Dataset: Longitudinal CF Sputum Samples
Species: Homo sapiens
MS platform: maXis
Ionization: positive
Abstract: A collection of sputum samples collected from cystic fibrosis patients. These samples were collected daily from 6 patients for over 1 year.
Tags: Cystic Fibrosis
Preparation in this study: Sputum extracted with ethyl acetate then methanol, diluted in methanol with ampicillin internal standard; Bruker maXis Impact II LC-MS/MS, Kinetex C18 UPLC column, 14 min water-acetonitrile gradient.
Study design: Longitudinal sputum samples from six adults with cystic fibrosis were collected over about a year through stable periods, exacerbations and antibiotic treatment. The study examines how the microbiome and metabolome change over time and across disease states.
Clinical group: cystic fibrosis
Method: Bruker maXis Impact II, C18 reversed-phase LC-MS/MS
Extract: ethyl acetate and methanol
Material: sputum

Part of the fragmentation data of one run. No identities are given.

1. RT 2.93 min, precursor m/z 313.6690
+++ (>40%)	110.065
++ (10-40%)	129.098 / 156.073 / 253.088 / 120.076 / 212.100 / 155.081 / 84.079 / 209.099 / 157.127 / 301.125 / 238.118 / 165.077 / 213.103 / 266.156 / 103.051 / 169.063 / 228.129 / 170.049 / 192.082 / 230.063 / 130.085
+ (<10%)	141.060 / 193.086 / 221.126 / 158.091 / 173.098 / 273.130

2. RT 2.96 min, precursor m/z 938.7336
+++ (>40%)	934.473 / 891.875 / 696.128 / 936.026 / 938.747 / 653.265 / 337.136 / 773.394 / 934.244 / 776.265 / 888.355 / 648.227 / 650.226 / 891.317 / 684.265 / 884.787 / 685.311 / 799.616 / 301.212 / 782.180 / 856.009 / 657.242 / 908.748 / 487.274 / 447.254 / 915.171 / 885.476 / 274.084

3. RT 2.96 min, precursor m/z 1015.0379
+++ (>40%)	1015.044
++ (10-40%)	244.128 / 444.231
+ (<10%)	938.273 / 892.321 / 966.870 / 525.762 / 450.207 / 962.445 / 1013.492 / 841.314 / 558.355 / 932.673 / 613.905 / 928.592 / 931.759 / 755.339 / 686.906 / 854.614 / 870.205 / 921.793 / 862.018 / 349.178 / 962.002 / 897.358 / 606.248 / 904.102 / 1013.037

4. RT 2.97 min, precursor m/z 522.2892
+++ (>40%)	185.161 / 213.158 / 372.696
++ (10-40%)	416.214 / 300.187 / 244.126 / 186.164 / 522.285 / 371.159 / 513.270 / 129.097 / 373.197 / 412.220 / 499.245 / 285.123 / 350.190 / 407.211
+ (<10%)	301.199 / 284.117 / 463.744 / 157.093 / 110.066 / 416.725 / 226.115 / 453.212 / 115.084 / 86.087 / 238.116

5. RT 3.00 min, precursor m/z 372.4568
+++ (>40%)	110.067 / 209.102
++ (10-40%)	129.098 / 253.163 / 181.106 / 366.177 / 328.149 / 215.134 / 223.150 / 201.120 / 166.057 / 251.146 / 266.155 / 129.059 / 93.042 / 84.073
+ (<10%)	229.154 / 115.048 / 337.193 / 175.072 / 157.056 / 185.101 / 192.074 / 346.165 / 300.221 / 295.127 / 173.128 / 95.055

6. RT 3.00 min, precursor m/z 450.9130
+++ (>40%)	129.098 / 156.073 / 110.066 / 228.134 / 266.162 / 257.127
++ (10-40%)	186.087 / 447.233 / 171.111 / 143.112 / 337.191 / 319.137 / 141.062 / 209.100 / 116.064 / 254.154 / 157.078 / 429.223 / 187.106 / 199.103 / 242.149 / 420.728 / 173.128 / 169.056 / 155.087 / 226.117 / 238.114 / 430.216

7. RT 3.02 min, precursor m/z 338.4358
+++ (>40%)	110.067 / 171.110 / 156.073
++ (10-40%)	129.098 / 209.100 / 228.132 / 319.137 / 141.067 / 212.099 / 166.060 / 84.078 / 143.111 / 157.093 / 266.157 / 200.133 / 192.070 / 181.105 / 254.150 / 191.083
+ (<10%)	86.089 / 274.150 / 325.187 / 299.206 / 301.125 / 155.090 / 185.125 / 111.069 / 230.113

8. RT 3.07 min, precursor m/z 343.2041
+++ (>40%)	120.077
++ (10-40%)	110.067 / 121.080 / 129.099 / 201.119 / 166.082 / 209.097 / 278.118 / 141.099 / 193.134 / 136.079 / 195.080 / 314.221
+ (<10%)	290.146 / 266.191 / 223.148 / 86.093 / 181.114 / 245.081 / 218.052 / 156.080 / 173.129 / 196.092 / 157.023 / 187.082 / 194.138 / 266.115 / 269.199

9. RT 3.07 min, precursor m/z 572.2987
+++ (>40%)	291.144
++ (10-40%)	292.145 / 456.212 / 416.696 / 507.769 / 464.719
+ (<10%)	490.285 / 231.094 / 521.267 / 416.190 / 226.109 / 203.099 / 407.190 / 176.103 / 465.224 / 498.261 / 465.720 / 526.584 / 282.134 / 265.117 / 244.161 / 129.098 / 313.190 / 348.188 / 390.685 / 188.078 / 570.578 / 413.862

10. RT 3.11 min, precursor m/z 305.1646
+++ (>40%)	129.099
++ (10-40%)	173.126 / 226.116 / 209.091 / 84.076 / 184.107 / 128.103 / 120.076 / 86.091
+ (<10%)	244.124 / 210.102 / 294.175 / 110.068 / 199.108 / 130.103 / 252.171 / 214.124 / 241.112 / 237.140 / 126.088 / 201.117 / 227.115 / 186.117 / 184.012 / 136.046 / 88.037 / 103.051 / 130.081

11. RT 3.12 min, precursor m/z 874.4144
+++ (>40%)	401.206
++ (10-40%)	874.419 / 402.207 / 456.203 / 502.250
+ (<10%)	757.350 / 274.102 / 572.271 / 856.393 / 258.141 / 758.335 / 286.146 / 555.263 / 612.216 / 553.267 / 687.303 / 632.346 / 676.794 / 872.437 / 213.094 / 484.237 / 648.006 / 602.112 / 562.928 / 373.171 / 831.128 / 810.445 / 857.415

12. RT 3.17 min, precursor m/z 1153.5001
+++ (>40%)	1153.498
+ (<10%)	989.434 / 988.419 / 985.917 / 755.862 / 646.301 / 473.254 / 1150.204 / 731.298 / 583.516 / 1012.694 / 810.882 / 861.397 / 530.261 / 561.320 / 985.220 / 732.303 / 735.417 / 593.357 / 1053.430 / 656.745 / 823.325 / 1054.015 / 686.350 / 861.352 / 953.313 / 644.331 / 1011.303
